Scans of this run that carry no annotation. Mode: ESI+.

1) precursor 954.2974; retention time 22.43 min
<mz_values>237.0623 238.0344 682.1569 683.1797 903.6108 904.4331 905.2393</mz_values>
<intensity_values>15 5 4 5 12 60 100</intensity_values>

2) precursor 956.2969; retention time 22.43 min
<mz_values>237.0565 238.0556 239.0452 683.1674 684.2165 905.6929 906.3298 907.2303</mz_values>
<intensity_values>13 6 6 3 4 20 81 100</intensity_values>

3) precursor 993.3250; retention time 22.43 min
<mz_values>147.0656 149.0448 207.0314 221.0842 225.0428 239.0943 244.2849 266.9993 281.0508 299.0618 333.2298 341.0184 400.9847 460.9513 475.0083 492.1278 534.9684 594.9355 608.9855 654.9028 668.9542 670.0790 682.1870 712.8935 728.9220 742.9775 836.9659 958.5078</mz_values>
<intensity_values>35 59 10 59 19 8 6 7 24 15 6 14 31 31 12 7 32 59 17 48 18 7 7 7 100 22 6 6</intensity_values>

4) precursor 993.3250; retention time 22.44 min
<mz_values>742.9697 817.0486 831.0455 905.0596</mz_values>
<intensity_values>5 10 24 100</intensity_values>

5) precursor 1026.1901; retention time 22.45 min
<mz_values>147.0657 149.0449 207.0326 221.0845 222.0852 225.0432 239.0952 281.0513 326.9659 341.0177 400.9852 401.9857 460.9520 461.9518 534.9707 535.9713 594.9366 595.9376 608.9890 609.9889 654.9048 655.9044 668.9553 669.9563 728.9225 729.9228 742.9755 743.9750</mz_values>
<intensity_values>44 70 13 60 13 18 10 25 10 20 28 15 30 20 27 28 38 40 10 11 21 26 12 14 52 100 11 24</intensity_values>

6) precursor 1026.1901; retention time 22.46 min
<mz_values>147.0654 149.0447 207.0319 221.0842 225.0429 239.0951 281.0509 299.0623 326.9637 341.0173 344.9779 355.0702 359.0291 400.9852 415.0383 460.9510 475.0023 534.9697 594.9362 608.9879 654.9027 668.9542 728.9231 742.9739 816.9894 848.8617 849.8531 850.8668</mz_values>
<intensity_values>32 59 8 51 13 10 19 7 9 13 5 5 5 27 7 38 8 35 47 15 32 17 100 24 5 7 20 4</intensity_values>

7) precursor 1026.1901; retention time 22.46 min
<mz_values>905.0557 993.0444 1009.1434</mz_values>
<intensity_values>28 100 11</intensity_values>

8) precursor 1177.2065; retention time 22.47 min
<mz_values>953.0709 967.1082 1040.3688 1041.2003 1054.4413 1055.1677 1128.6060 1129.2084 1141.9259 1143.1416 1145.1221 1160.5630 1161.2087</mz_values>
<intensity_values>6 10 5 34 5 15 13 43 5 100 18 7 30</intensity_values>

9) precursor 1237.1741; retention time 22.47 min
<mz_values>796.8461 937.2104 939.0078 1011.0037 1013.3585 1027.1804 1039.2505 1064.5157 1099.3438 1100.1473 1101.2146 1115.1676 1131.1665 1150.1793 1189.1306 1203.2894 1205.0574 1205.7845 1219.7998 1221.0243 1221.8192</mz_values>
<intensity_values>3 3 5 4 4 17 4 5 4 11 40 25 28 3 100 19 91 10 5 48 10</intensity_values>

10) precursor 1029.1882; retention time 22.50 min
<mz_values>906.1716 907.1842 908.1333 994.5902 995.2956 996.1939 1011.1431 1012.1396</mz_values>
<intensity_values>4 18 25 8 66 100 14 18</intensity_values>

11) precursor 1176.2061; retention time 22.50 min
<mz_values>878.0226 952.0884 965.1500 966.0779 1039.2552 1040.0419 1054.0887 1069.9017 1127.9700 1142.0057 1143.0410 1144.1409 1160.1254</mz_values>
<intensity_values>3 4 4 13 6 36 19 4 56 100 4 18 35</intensity_values>

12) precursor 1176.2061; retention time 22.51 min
<mz_values>817.1042 877.0375 950.9962 965.0887 1039.0094 1053.0499 1126.4647 1127.1302 1139.9529 1141.1176 1142.2063 1143.1936 1159.0129</mz_values>
<intensity_values>3 4 8 14 43 19 7 51 5 100 5 17 37</intensity_values>

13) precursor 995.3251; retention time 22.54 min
<mz_values>819.0253 832.1578 833.0614 905.0298 906.1840 907.0718</mz_values>
<intensity_values>9 4 17 5 13 100</intensity_values>

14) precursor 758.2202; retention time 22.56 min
<mz_values>147.0657 149.0449 207.0325 221.0844 223.0636 225.0431 239.0951 266.9990 281.0511 285.0097 299.0618 326.9659 341.0178 344.9765 355.0701 359.0286 400.9849 415.0368 429.0886 475.0033</mz_values>
<intensity_values>24 41 12 44 3 17 9 8 100 8 41 14 70 10 39 32 5 48 14 6</intensity_values>

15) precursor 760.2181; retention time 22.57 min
<mz_values>147.0657 149.0448 207.0325 221.0844 222.0849 223.0803 225.0431 239.0950 281.0512 282.0515 283.0485 299.0618 300.0620 301.0590 326.9652 341.0177 342.0180 343.0155 355.0701 356.0706 357.0677 359.0286 360.0292 361.0260 415.0366 416.0372 417.0350 431.0872</mz_values>
<intensity_values>35 60 15 53 13 12 23 9 100 41 41 43 16 17 10 59 32 42 30 17 21 26 14 17 29 23 36 11</intensity_values>

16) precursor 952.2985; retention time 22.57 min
<mz_values>237.0562 607.1958 681.1874 902.4418 903.2897</mz_values>
<intensity_values>17 4 6 13 100</intensity_values>

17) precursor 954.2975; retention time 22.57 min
<mz_values>163.0605 207.0687 223.0637 237.0793 238.0798 239.0758 311.0982</mz_values>
<intensity_values>5 4 4 100 26 20 5</intensity_values>

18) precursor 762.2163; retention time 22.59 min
<mz_values>147.0655 149.0447 151.0414 221.0843 222.0845 223.0802 225.0433 281.0509 282.0513 283.0481 284.0485 299.0615 300.0618 301.0588 341.0175 342.0179 343.0151 344.0157 355.0699 356.0700 357.0677 358.0677 359.0290 360.0287 361.0261 416.0366 417.0349 418.0343</mz_values>
<intensity_values>47 80 20 55 31 26 30 100 80 81 29 44 37 35 50 59 68 34 28 30 33 21 22 28 30 34 47 38</intensity_values>

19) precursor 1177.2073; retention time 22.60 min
<mz_values>793.2217 880.0121 954.0887 967.6494 968.2601 1041.1364 1042.0959 1056.2627 1072.0654 1130.0748 1143.0612 1144.2273 1145.2465 1146.1898 1162.1715</mz_values>
<intensity_values>4 3 8 5 8 10 44 15 11 68 5 100 6 11 13</intensity_values>

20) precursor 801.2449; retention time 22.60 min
<mz_values>184.0567 185.0547 782.8257</mz_values>
<intensity_values>100 16 21</intensity_values>

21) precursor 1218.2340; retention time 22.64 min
<mz_values>530.3946 563.2070 701.0059 791.2616 806.1796 807.3694 819.8637 820.8837 822.7818 833.6435 846.4718 862.6880 876.9352 912.1994 954.9893 962.3535 970.0259 998.2018 1043.6261 1052.9623 1056.9878 1115.8580 1129.1957 1131.9128 1180.2246 1188.0300 1189.8884 1201.6152</mz_values>
<intensity_values>6 12 6 7 6 17 100 61 5 22 5 7 8 16 8 11 18 8 33 7 15 5 6 27 12 6 9 5</intensity_values>

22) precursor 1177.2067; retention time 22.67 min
<mz_values>953.0690 967.0282 1039.0488 1040.1354 1041.0961 1055.0557 1070.6074 1071.2366 1129.1445 1143.1050 1145.2284 1161.1165</mz_values>
<intensity_values>6 10 3 4 46 18 5 9 44 100 10 7</intensity_values>

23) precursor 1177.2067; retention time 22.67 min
<mz_values>951.8871 965.1256 966.1376 1039.2386 1040.1781 1053.6005 1054.3002 1069.9128 1127.0195 1128.1445 1141.4948 1142.1796 1143.0714 1144.1781 1160.2195</mz_values>
<intensity_values>4 4 16 8 40 3 11 13 3 42 20 100 3 8 12</intensity_values>

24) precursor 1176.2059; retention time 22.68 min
<mz_values>742.9966 816.9609 876.9127 890.9684 904.9532 951.0189 964.9540 1038.9977 1053.0325 1069.2063 1087.9753 1126.9883 1140.5586 1141.1691 1142.0797 1143.0372 1158.5084 1159.1342</mz_values>
<intensity_values>3 4 3 3 5 16 22 71 22 12 3 63 27 100 3 18 4 10</intensity_values>

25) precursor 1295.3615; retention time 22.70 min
<mz_values>280.9396 297.1369 325.1668 327.1188 341.0334 342.0032 355.1099 356.1199 357.1333 371.1039 373.0997 415.2397 429.0788 430.1520 431.2108 445.1112 446.0086 503.1918 504.1809 505.1536 577.8217 816.3206 1245.1085 1257.8882 1259.8652 1261.1907</mz_values>
<intensity_values>3 4 8 3 9 7 40 10 5 5 6 4 24 24 10 8 7 18 8 9 9 3 5 5 24 100</intensity_values>

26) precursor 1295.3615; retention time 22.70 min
<mz_values>281.1209 325.0028 340.0758 341.0695 355.1489 356.1310 371.1401 416.1040 429.1685 430.1575 445.3395 503.2894 504.0681 520.1756 578.1075 667.9469 1247.7847 1258.0103 1259.3734 1260.2666</mz_values>
<intensity_values>10 9 4 13 35 12 5 4 24 13 7 29 5 5 4 3 4 10 34 100</intensity_values>

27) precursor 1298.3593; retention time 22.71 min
<mz_values>265.9909 280.9919 282.1610 326.0953 327.1667 340.9052 354.9825 356.2008 357.1601 360.3040 375.1155 429.0992 431.1241 432.0863 448.1378 503.5104 504.2657 506.2054 800.2999 803.3796 821.6409 889.5308 949.0518 1024.3749 1246.1929 1260.9915 1262.3643 1263.2976</mz_values>
<intensity_values>5 7 8 4 8 7 17 9 10 6 5 23 17 13 4 6 3 21 5 4 3 8 5 5 8 15 37 100</intensity_values>

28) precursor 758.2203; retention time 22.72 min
<mz_values>147.0656 149.0447 207.0323 221.0842 225.0429 239.0950 266.9990 281.0510 285.0095 299.0616 326.9655 341.0175 344.9764 355.0698 359.0284 400.9840 415.0366 429.0883 475.0025 503.1071</mz_values>
<intensity_values>26 41 12 45 18 8 7 100 8 42 13 73 10 38 30 5 48 15 6 3</intensity_values>

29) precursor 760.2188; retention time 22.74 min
<mz_values>147.0655 149.0446 184.0731 207.0322 221.0841 222.0844 223.0797 225.0428 239.0949 281.0509 282.0512 283.0483 299.0615 300.0617 301.0588 326.9654 341.0172 342.0178 343.0151 355.0698 356.0695 357.0670 359.0286 360.0286 361.0259 415.0362 416.0370 417.0345</mz_values>
<intensity_values>34 58 33 14 47 14 9 22 10 100 42 31 43 18 12 10 58 36 32 30 21 16 26 15 13 34 23 26</intensity_values>

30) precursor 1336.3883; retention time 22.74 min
<mz_values>372.0277 429.2572 669.9896 730.9807 748.3974 790.8375 804.9691 822.7809 838.2821 852.6635 879.4028 931.2665 985.4307 1027.1702 1040.3383 1052.8855 1085.9841 1115.3464 1124.5001 1151.9087 1155.2531 1160.8762 1175.1189 1188.5220 1205.0692 1249.1536 1282.7765 1301.1565</mz_values>
<intensity_values>8 5 6 5 3 7 6 4 12 6 6 11 11 8 7 5 5 4 6 3 4 34 26 17 4 100 6 4</intensity_values>

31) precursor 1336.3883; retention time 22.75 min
<mz_values>369.1904 833.8198 877.0331 890.3604 891.2471 966.1386 1025.1311 1040.2751 1086.0300 1113.2495 1114.4731 1122.0380 1158.6305 1160.1538 1173.1495 1174.4211 1185.6866 1245.3497 1248.1592 1285.2939 1297.5789 1304.1434 1319.4443</mz_values>
<intensity_values>5 7 4 4 4 7 3 6 3 5 6 6 3 9 8 19 5 5 100 5 3 6 6</intensity_values>

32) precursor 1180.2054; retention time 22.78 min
<mz_values>343.0906 863.9909 865.8253 893.9603 909.0927 952.9957 954.9100 967.0863 969.1562 1042.0297 1043.0524 1055.3419 1056.3694 1057.0272 1058.8419 1071.1941 1072.2196 1073.1610 1131.0532 1135.7665 1144.5308 1145.1555 1147.0802 1161.8123 1163.1099</mz_values>
<intensity_values>4 4 4 4 3 4 9 6 8 16 41 6 9 18 4 6 7 11 92 4 13 70 51 12 100</intensity_values>

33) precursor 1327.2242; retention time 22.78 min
<mz_values>999.0339 1012.1472 1027.1613 1099.1373 1100.1106 1101.1229 1114.2231 1115.1254 1131.2758 1175.0894 1187.0656 1188.3436 1189.1854 1201.5281 1203.1970 1204.6505 1205.3920 1219.6195 1221.0854 1222.2804 1263.1559 1277.0411 1277.9100 1278.6757 1292.8959 1293.6201 1295.0890 1296.2111</mz_values>
<intensity_values>6 5 9 6 13 27 9 42 5 9 7 22 98 6 40 17 8 10 43 6 4 100 6 5 46 12 5 6</intensity_values>

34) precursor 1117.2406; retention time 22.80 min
<mz_values>463.1218 600.7247 612.7111 613.7362 614.5390 630.8721 631.7010 793.7819 819.2315 846.7543 893.1835 906.2337 907.2499 955.8685 980.5066 981.3334 993.9681 995.2192 1011.2562 1030.2224 1068.1121 1069.2357 1074.9816 1082.6017 1083.3497 1085.0302 1099.9740 1101.3192</mz_values>
<intensity_values>6 5 11 13 5 7 12 10 12 6 13 6 23 6 11 42 15 100 27 6 11 81 15 11 42 48 7 58</intensity_values>

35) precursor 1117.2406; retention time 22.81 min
<mz_values>355.0134 612.6447 630.7020 631.9348 698.1635 817.0817 832.0824 892.1310 895.1557 905.2054 906.1440 954.7828 979.4979 980.1570 993.1569 994.1867 1010.0756 1029.1227 1068.0326 1068.6797 1072.8610 1075.0892 1075.9297 1082.3258 1083.6755 1084.3927 1099.3711 1100.3148</mz_values>
<intensity_values>4 20 39 5 8 10 7 17 7 10 21 22 15 45 8 99 23 26 100 6 17 7 6 38 10 26 36 53</intensity_values>

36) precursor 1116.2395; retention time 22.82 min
<mz_values>595.0013 609.1064 630.5919 804.7349 817.0359 820.0040 831.1109 845.2083 891.1367 894.0924 905.0801 939.8948 954.0981 979.1241 993.0880 993.7069 996.5578 1009.0760 1009.7845 1027.0690 1028.1233 1067.1271 1075.0294 1080.5614 1081.2906 1082.9877 1098.9634 1099.8353</mz_values>
<intensity_values>5 5 5 4 10 12 6 8 5 10 18 5 9 38 78 6 4 14 6 9 22 100 6 23 34 30 63 11</intensity_values>

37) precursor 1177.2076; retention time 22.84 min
<mz_values>610.5022 818.9828 878.7306 950.5898 967.2730 974.2804 1039.1051 1040.0977 1041.1687 1055.0720 1070.1151 1071.1145 1088.1385 1118.1364 1128.3704 1129.2399 1132.1022 1143.1504 1144.2719 1145.2302 1159.7158 1161.1534 1161.9360</mz_values>
<intensity_values>5 5 5 3 10 3 5 4 48 37 4 28 7 10 15 47 15 44 5 51 11 100 13</intensity_values>

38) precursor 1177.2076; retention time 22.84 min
<mz_values>535.0502 615.0047 808.1406 877.9312 880.5009 952.1576 966.1511 977.5935 982.7697 1040.1047 1054.1077 1056.1835 1070.1423 1089.1014 1128.0920 1128.8240 1142.2369 1143.3729 1144.1543 1159.0227 1160.1520 1161.1116</mz_values>
<intensity_values>3 3 4 3 3 17 30 7 9 46 20 6 19 23 100 3 71 6 36 12 72 6</intensity_values>

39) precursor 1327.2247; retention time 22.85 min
<mz_values>519.9764 783.6888 804.1212 851.6757 864.1172 951.1531 966.2021 989.2006 1012.1279 1026.0930 1070.3827 1085.9973 1099.2019 1100.1519 1114.1553 1130.1440 1156.8933 1187.3354 1188.2101 1202.0916 1203.1748 1204.2445 1220.0239 1262.4062 1275.0200 1276.1943 1291.6718 1292.2867</mz_values>
<intensity_values>4 3 6 7 4 5 5 4 18 13 5 4 7 62 37 5 3 22 100 52 9 33 41 9 12 98 27 63</intensity_values>

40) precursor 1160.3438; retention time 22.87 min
<mz_values>237.1517 267.1335 268.0721 281.0919 282.1741 326.8687 341.0009 341.9547 355.0369 356.0729 359.2230 372.0065 429.0579 430.1283 444.3928 445.1061 488.9896 502.8753 503.9969 651.5963 744.2433 967.9317 1072.9084 1110.8069 1112.1208 1124.3300 1126.1167 1142.2434</mz_values>
<intensity_values>5 11 9 12 8 8 9 15 64 37 11 7 53 51 6 7 6 7 9 7 6 6 28 9 100 7 32 7</intensity_values>

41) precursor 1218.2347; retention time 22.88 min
<mz_values>573.2598 592.6257 607.2692 793.7985 795.6504 832.1797 847.5926 889.8741 892.2385 933.7155 967.6422 1003.7964 1029.6370 1040.1204 1042.0525 1052.9523 1054.0760 1056.0320 1090.7812 1113.9020 1129.5372 1130.1958 1132.7062 1158.1885 1166.0415 1186.0583 1200.7400 1201.7435</mz_values>
<intensity_values>55 38 36 34 16 18 21 34 29 49 78 32 12 27 19 20 44 16 39 45 50 100 72 16 16 50 50 23</intensity_values>

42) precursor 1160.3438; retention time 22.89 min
<mz_values>266.9138 281.0225 299.1022 325.2729 340.9848 355.0764 359.0753 371.1143 429.0154 444.9611 503.1272 577.0998 755.3730 788.6454 889.3158 997.8129 1071.8871 1095.2487 1109.6555 1111.0742 1111.6946 1124.5496 1125.3396 1146.8248</mz_values>
<intensity_values>5 13 5 5 10 35 3 5 60 3 19 4 3 4 4 5 8 4 8 100 3 7 23 3</intensity_values>

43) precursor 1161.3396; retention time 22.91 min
<mz_values>237.0008 266.9746 270.0086 283.0373 341.0524 342.0414 355.0279 356.1891 357.1751 429.0487 429.9438 431.1063 432.0777 445.1009 447.0524 503.2121 504.2214 505.2493 506.1088 578.1257 579.8286 652.0275 1098.0256 1113.1666 1114.2322 1127.0248 1128.3842 1131.0811</mz_values>
<intensity_values>4 5 4 5 4 4 20 13 9 12 13 13 13 5 6 5 4 6 3 8 4 4 10 15 100 5 31 3</intensity_values>

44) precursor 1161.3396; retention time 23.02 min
<mz_values>281.1880 297.1823 301.0212 328.2141 341.2030 355.1770 357.1159 360.1802 429.1526 430.1124 431.1480 447.5452 503.1698 504.0647 939.9498 1073.9260 1111.2678 1113.1949 1124.9647 1126.3210 1127.5902 1145.6447</mz_values>
<intensity_values>4 6 4 4 8 13 8 4 10 17 7 4 10 11 7 10 11 100 8 8 6 8</intensity_values>

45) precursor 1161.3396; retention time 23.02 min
<mz_values>281.1839 325.0748 326.9175 341.0071 355.0682 355.9532 360.1700 374.3360 429.2126 430.0840 445.1884 503.1503 504.0798 627.7697 668.5839 851.0272 903.5706 939.1966 992.4650 999.2792 1057.1959 1072.8970 1111.5061 1112.4200 1126.3680</mz_values>
<intensity_values>28 4 7 10 7 20 3 5 41 45 10 3 16 7 7 9 3 6 18 6 15 22 34 100 18</intensity_values>

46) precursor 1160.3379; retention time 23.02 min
<mz_values>252.0856 280.9586 281.7225 285.0898 341.1213 355.1215 355.9287 371.1313 429.0280 502.4664 503.1091 593.1766 610.0898 670.0433 741.2236 832.6860 848.9315 872.8754 879.0872 937.7720 982.2138 1040.4801 1056.3213 1071.9457 1109.4602 1110.7429 1111.4814 1125.3655</mz_values>
<intensity_values>5 6 7 6 23 48 5 19 100 6 16 12 6 5 7 15 11 8 19 7 6 6 8 5 5 45 25 27</intensity_values>

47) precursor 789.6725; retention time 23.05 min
<mz_values>184.0541 185.0016 186.0271 770.7018 771.6553</mz_values>
<intensity_values>100 21 6 9 17</intensity_values>

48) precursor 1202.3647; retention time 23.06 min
<mz_values>297.2605 554.4806 683.0767 729.0782 786.2814 807.7514 809.5739 810.2140 829.4938 832.9877 870.7388 900.7104 953.1446 1026.9769 1064.0394 1099.3936 1106.8196 1114.6793 1115.3478 1147.7909 1150.9286 1155.8569 1156.7899 1161.7155 1167.8789 1180.6117 1185.2136 1187.2722</mz_values>
<intensity_values>11 13 16 18 13 16 99 54 8 13 21 40 77 6 8 5 11 39 100 24 4 5 12 7 8 6 31 7</intensity_values>

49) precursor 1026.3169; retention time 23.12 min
<mz_values>237.0915 755.1986 756.2249 977.3290 978.2264</mz_values>
<intensity_values>13 4 5 64 100</intensity_values>

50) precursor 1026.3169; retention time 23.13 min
<mz_values>237.1949 681.2192 755.2215 976.4681 977.4190 978.0898</mz_values>
<intensity_values>16 4 8 15 100 40</intensity_values>

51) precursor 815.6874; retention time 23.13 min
<mz_values>184.0271 185.0518 186.1054 796.7490 797.7670 806.7139</mz_values>
<intensity_values>100 20 6 8 26 3</intensity_values>

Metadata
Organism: Homo sapiens
Material: plasma
Extract: modified Folch chloroform/methanol
Method: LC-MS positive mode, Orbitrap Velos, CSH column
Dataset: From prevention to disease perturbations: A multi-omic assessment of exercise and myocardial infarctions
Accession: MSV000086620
